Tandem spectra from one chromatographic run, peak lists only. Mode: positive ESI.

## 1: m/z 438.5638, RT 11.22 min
214.2527 100, 105.0336 48, 215.2637 47, 286.8849 47, 371.2160 47, 171.0109 46, 195.0599 46, 302.1880 46, 72.9092 44, 369.0069 44

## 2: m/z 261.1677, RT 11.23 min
259.0739 100, 178.9872 95, 259.1235 95, 220.1025 93, 257.8006 93, 259.2785 86, 213.0271 82, 259.0262 75, 259.1513 75

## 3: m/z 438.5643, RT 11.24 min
371.1597 100, 283.9187 61, 314.3459 58, 372.1740 58, 214.2529 56, 95.9076 52, 203.9610 52, 387.9872 52, 137.0938 50, 146.1178 49

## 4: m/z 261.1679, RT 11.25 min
259.1404 100, 133.0120 82, 259.0411 68, 230.8892 58, 259.1015 50

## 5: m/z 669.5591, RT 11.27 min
226.9499 100, 498.9037 47, 430.9175 43, 311.2943 32, 362.9232 31, 158.9648 23, 137.1170 21, 311.0376 20, 515.9047 18, 666.9265 17

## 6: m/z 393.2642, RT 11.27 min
226.9528 100, 391.1938 92, 134.1001 90, 350.8122 84, 390.3448 83, 206.1979 79, 320.2833 75, 325.0520 70, 158.9683 68, 284.8211 68

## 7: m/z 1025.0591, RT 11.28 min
494.5634 100, 495.5690 66, 226.9505 22, 453.1597 12, 265.9697 8, 446.9073 8, 687.5015 8, 416.9632 8, 650.8764 8, 362.9162 7

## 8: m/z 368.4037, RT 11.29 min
282.3159 100, 326.3422 74, 308.3287 37, 327.3418 23, 324.3276 22, 184.8893 19, 283.3169 18, 309.3345 16, 156.1000 13, 122.0582 12

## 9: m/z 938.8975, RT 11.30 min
226.9536 100, 158.9650 28, 522.6019 28, 498.9091 24, 634.8826 24, 494.5676 23, 524.8394 20, 362.9252 19, 294.9362 17, 566.8848 17

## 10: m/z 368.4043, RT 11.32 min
282.3144 100, 326.3412 40, 283.3176 39, 327.3440 22, 308.3271 12, 298.3112 11, 320.8636 10, 252.8797 10, 366.1337 7, 201.0351 7

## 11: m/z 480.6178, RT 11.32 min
441.2964 100, 256.2665 74, 478.5111 65, 117.1072 62, 158.9745 60, 440.2968 56, 255.2874 54, 257.2994 54, 434.1590 50, 477.2585 46

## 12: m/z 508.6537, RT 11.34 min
506.5609 100, 256.2980 74, 371.1558 67, 505.5167 45, 255.1595 37, 506.2971 32, 441.2565 32, 469.3946 32, 226.9489 30, 341.9522 30

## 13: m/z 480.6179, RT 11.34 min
441.2980 100, 478.5083 72, 478.2358 61, 268.2942 50, 477.2267 50, 252.2623 47, 273.1073 47, 378.1775 47, 149.0228 46, 254.2892 45

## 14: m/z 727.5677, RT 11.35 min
685.4335 100, 686.4385 78, 687.4495 24, 524.8292 12, 252.8725 11, 592.8184 11, 320.8609 11, 430.9088 9, 526.1732 9, 651.1326 9

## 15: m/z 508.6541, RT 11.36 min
506.5633 100, 371.1811 91, 284.3287 80, 256.2976 63, 471.9211 59, 456.0354 52, 502.7176 52, 506.2578 51, 242.2774 49, 421.2200 48

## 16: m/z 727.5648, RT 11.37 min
685.4321 100, 686.4330 53, 687.4385 20, 226.9483 15, 657.3948 6, 724.9503 6, 279.0995 6, 362.9225 6, 685.5458 6, 687.5078 6

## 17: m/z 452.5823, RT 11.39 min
385.1742 100, 385.2337 89, 328.8975 80, 254.2836 79, 450.2354 74, 387.1703 73, 242.2771 71, 381.7115 71, 190.9802 70, 413.2566 67

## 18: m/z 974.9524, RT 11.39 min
226.9502 100, 838.8316 34, 702.8739 33, 362.9250 33, 634.8712 31, 430.9089 23, 770.8422 17, 158.9616 15, 839.8309 13, 523.5910 13

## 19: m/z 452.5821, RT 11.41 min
158.9653 100, 252.8804 98, 268.8509 89, 372.2797 89, 450.2565 87, 154.8510 84, 228.2709 84, 258.2748 84, 371.1648 84, 387.1821 82

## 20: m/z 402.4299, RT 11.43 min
150.0926 100, 400.3162 98, 129.9887 80, 399.2061 78, 284.2631 76, 283.2633 68, 268.8523 59, 400.2843 54, 181.1517 52, 316.8087 52

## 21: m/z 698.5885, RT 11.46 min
226.9508 100, 430.9164 26, 566.8866 25, 158.9617 15, 498.9073 11, 294.9397 10, 327.2078 8, 437.1746 7, 696.6566 6, 259.9668 6

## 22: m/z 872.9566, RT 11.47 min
226.9491 100, 362.9240 43, 430.9103 27, 566.8904 27, 158.9645 21, 838.8364 21, 294.9447 19, 802.7979 16, 498.9053 16, 470.3061 13

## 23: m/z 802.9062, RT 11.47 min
226.9507 100, 362.9246 45, 430.9162 29, 158.9665 22, 635.8937 19, 498.9023 14, 566.8856 12, 216.9212 12, 294.9391 12, 500.9126 11

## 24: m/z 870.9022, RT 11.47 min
226.9508 100, 566.8895 28, 362.9240 24, 498.9021 19, 530.8732 12, 400.8185 11, 294.2170 11, 719.5599 11, 770.8743 11, 494.5616 10

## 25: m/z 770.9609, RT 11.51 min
226.9505 100, 430.9152 46, 362.9261 36, 566.8860 31, 158.9628 29, 498.8974 28, 634.8734 18, 294.9453 14, 702.8577 13, 432.9194 10

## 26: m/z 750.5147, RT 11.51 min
709.3752 100, 710.3839 36, 711.3834 24, 494.5634 18, 712.3768 17, 158.9625 14, 226.9518 14, 748.5074 12, 430.9110 11, 747.8477 9

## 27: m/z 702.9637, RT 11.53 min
226.9512 100, 430.9131 91, 566.8924 43, 698.9965 35, 158.9644 32, 498.8979 30, 699.4888 30, 294.9372 25, 362.9273 24, 227.9535 15

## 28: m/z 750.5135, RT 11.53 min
709.3769 100, 710.3797 62, 711.3821 29, 494.5620 15, 712.3801 13, 746.8397 13, 495.5627 12, 750.5043 11, 522.2196 11, 158.9728 10

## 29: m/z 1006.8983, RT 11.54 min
226.9498 100, 362.9263 32, 430.9153 23, 495.5642 15, 498.8945 14, 605.8998 14, 401.9348 13, 243.9470 12, 158.9603 12, 66.9343 11

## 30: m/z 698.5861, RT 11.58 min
226.9506 100, 430.9119 89, 566.8902 70, 362.9232 50, 634.8712 28, 498.8989 27, 158.9629 24, 695.9923 15, 696.6378 11, 311.2996 10

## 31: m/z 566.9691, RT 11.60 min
226.9499 100, 430.9109 69, 362.9247 66, 294.9402 22, 158.9621 21, 564.6060 14, 363.9311 11, 565.3314 9, 90.9750 9, 498.8979 7

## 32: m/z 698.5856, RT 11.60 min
226.9509 100, 430.9109 74, 566.8872 50, 158.9630 40, 362.9292 24, 634.8762 18, 311.2959 15, 494.5665 15, 696.5006 13, 82.1171 12

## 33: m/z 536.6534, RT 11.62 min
453.7856 100, 471.3418 57, 533.3630 57, 492.5504 52, 284.2955 47, 265.9603 46, 534.3267 46, 534.5646 46, 471.7999 42, 166.0905 40

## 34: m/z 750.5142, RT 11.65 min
709.3845 100, 710.3870 46, 711.3826 44, 712.3891 25, 226.9504 6, 693.3481 6, 430.9200 5, 713.3902 5

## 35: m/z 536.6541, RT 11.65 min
284.2952 100, 265.9626 72, 534.5798 26, 533.8325 24, 108.0799 20, 226.9601 20, 129.9907 20, 221.1485 20, 285.3024 20, 493.5688 20

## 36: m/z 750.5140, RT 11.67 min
709.3823 100, 710.3862 43, 711.3837 37, 712.3832 19, 226.9529 5

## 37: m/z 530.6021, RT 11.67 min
226.9526 100, 528.5524 50, 398.3640 30, 399.3651 23, 158.9607 22, 430.9200 18, 352.3564 16, 440.8872 15, 434.1189 15, 465.2202 13

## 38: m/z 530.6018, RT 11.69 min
226.9501 100, 528.5449 35, 158.9604 22, 398.3655 18, 430.9203 14, 496.3270 14, 362.9227 11, 493.3477 10, 352.8060 10, 527.5317 10

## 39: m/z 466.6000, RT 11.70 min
463.2669 100, 464.4789 59, 415.9151 44, 464.7984 43, 350.1793 42, 395.1732 38, 340.2553 37, 195.0644 36, 227.2022 35, 256.2646 35

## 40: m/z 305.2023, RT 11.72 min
158.9596 100, 279.1933 73, 303.1376 69, 260.1373 67, 303.1816 64, 235.1326 56, 299.6837 56, 247.1656 50, 303.1046 49

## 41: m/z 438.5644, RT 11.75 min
371.1597 100, 226.9531 80, 270.1200 70, 158.9719 67, 426.8585 67, 90.9809 66, 243.2853 61, 372.1653 60, 323.2884 57, 435.2957 54

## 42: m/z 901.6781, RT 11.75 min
226.9503 100, 634.8793 27, 362.9247 23, 430.9144 23, 702.8719 18, 294.9390 16, 241.1451 13, 566.8782 13, 498.9049 12, 363.9394 11

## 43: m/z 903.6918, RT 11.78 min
226.9491 100, 634.8773 52, 430.9191 37, 702.8529 36, 362.9331 32, 901.5495 31, 770.8571 19, 158.9646 18, 396.4240 13, 498.9095 12

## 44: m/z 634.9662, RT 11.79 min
226.9520 100, 362.9265 75, 158.9632 47, 430.9117 42, 633.4144 30, 498.9031 28, 632.4321 13, 536.5767 12, 566.8874 11, 431.8412 11

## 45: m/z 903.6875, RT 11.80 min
226.9523 100, 430.9131 25, 158.9622 24, 901.5524 23, 702.8723 20, 498.9090 18, 362.9278 18, 494.5562 18, 494.5916 16, 218.9165 15

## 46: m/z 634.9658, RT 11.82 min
226.9520 100, 362.9259 92, 158.9635 65, 430.9157 59, 633.4252 28, 431.9153 14, 498.9015 12, 339.9148 10, 620.6785 9, 432.9171 9

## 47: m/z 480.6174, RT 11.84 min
439.4756 100, 441.2957 85, 227.2536 69, 242.2867 69, 330.1237 69, 343.1290 69, 386.8199 68, 478.4864 68, 184.8892 65, 270.3138 65

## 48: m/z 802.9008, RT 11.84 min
226.9505 100, 498.9007 38, 158.9668 34, 430.9135 26, 362.9264 21, 522.6036 18, 799.4705 17, 566.8889 16, 123.1158 14, 294.9455 13

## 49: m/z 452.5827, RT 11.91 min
442.0914 100, 261.0234 89, 139.1497 67, 216.9160 66, 320.8610 66, 386.2410 66, 417.2768 64, 188.9843 62, 317.1006 62, 434.3179 62

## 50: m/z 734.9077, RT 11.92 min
226.9511 100, 430.9153 60, 158.9632 36, 522.5942 16, 566.8943 15, 498.8969 15, 466.8311 11, 732.8314 11, 554.3768 11, 494.5658 11

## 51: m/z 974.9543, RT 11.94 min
226.9497 100, 362.9273 31, 498.8995 13, 227.9530 9, 466.5327 9, 566.8947 9, 702.8635 9, 158.9680 9, 430.9124 8, 703.8832 8

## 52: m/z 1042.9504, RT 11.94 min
226.9509 100, 770.8568 32, 362.9247 31, 430.9141 30, 634.8752 30, 498.9001 25, 838.8307 18, 566.9080 15, 294.9404 14, 906.8338 13

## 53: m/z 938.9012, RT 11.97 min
226.9518 100, 430.9110 35, 634.8776 30, 770.8657 22, 158.9679 22, 294.9376 21, 702.8588 20, 566.9012 16, 362.9282 13, 498.9033 13

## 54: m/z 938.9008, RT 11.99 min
226.9505 100, 634.8790 22, 430.9111 20, 158.9613 19, 498.9111 15, 702.8671 12, 353.0190 11, 804.8745 11, 227.9557 10, 294.9330 10

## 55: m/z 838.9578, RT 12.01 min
226.9507 100, 702.8654 39, 566.8908 32, 294.9410 27, 430.9121 25, 362.9257 22, 158.9623 20, 291.1930 17, 634.8726 15, 567.8873 11

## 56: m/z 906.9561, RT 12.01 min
226.9507 100, 430.9125 36, 770.8499 32, 362.9268 30, 634.8716 21, 227.9510 21, 158.9607 20, 498.8955 19, 702.8618 18, 566.8959 17

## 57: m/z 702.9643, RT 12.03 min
226.9515 100, 430.9130 86, 362.9236 40, 158.9629 37, 498.9055 26, 566.8893 18, 701.3903 13, 494.5630 11, 699.4922 10, 227.9549 8

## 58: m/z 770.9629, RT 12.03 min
226.9508 100, 362.9251 71, 158.9629 53, 430.9151 48, 498.8998 46, 566.8888 42, 634.8765 22, 294.9389 18, 635.8814 18, 405.2295 11

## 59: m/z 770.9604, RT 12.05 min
226.9520 100, 498.9034 82, 430.9131 51, 362.9243 43, 158.9641 27, 566.8861 27, 702.8663 15, 431.9053 11, 500.9022 10, 432.9260 9

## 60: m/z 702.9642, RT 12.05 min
226.9513 100, 430.9142 88, 158.9626 48, 362.9233 33, 699.4951 19, 227.9530 19, 634.8695 18, 566.8890 12, 499.9003 11, 494.5549 11

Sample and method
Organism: Cyanobacteria
MS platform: maXis
Preparation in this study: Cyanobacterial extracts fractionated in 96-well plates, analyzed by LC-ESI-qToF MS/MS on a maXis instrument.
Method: LC-ESI-qToF MS/MS, maXis
Project: Cyanobacteria
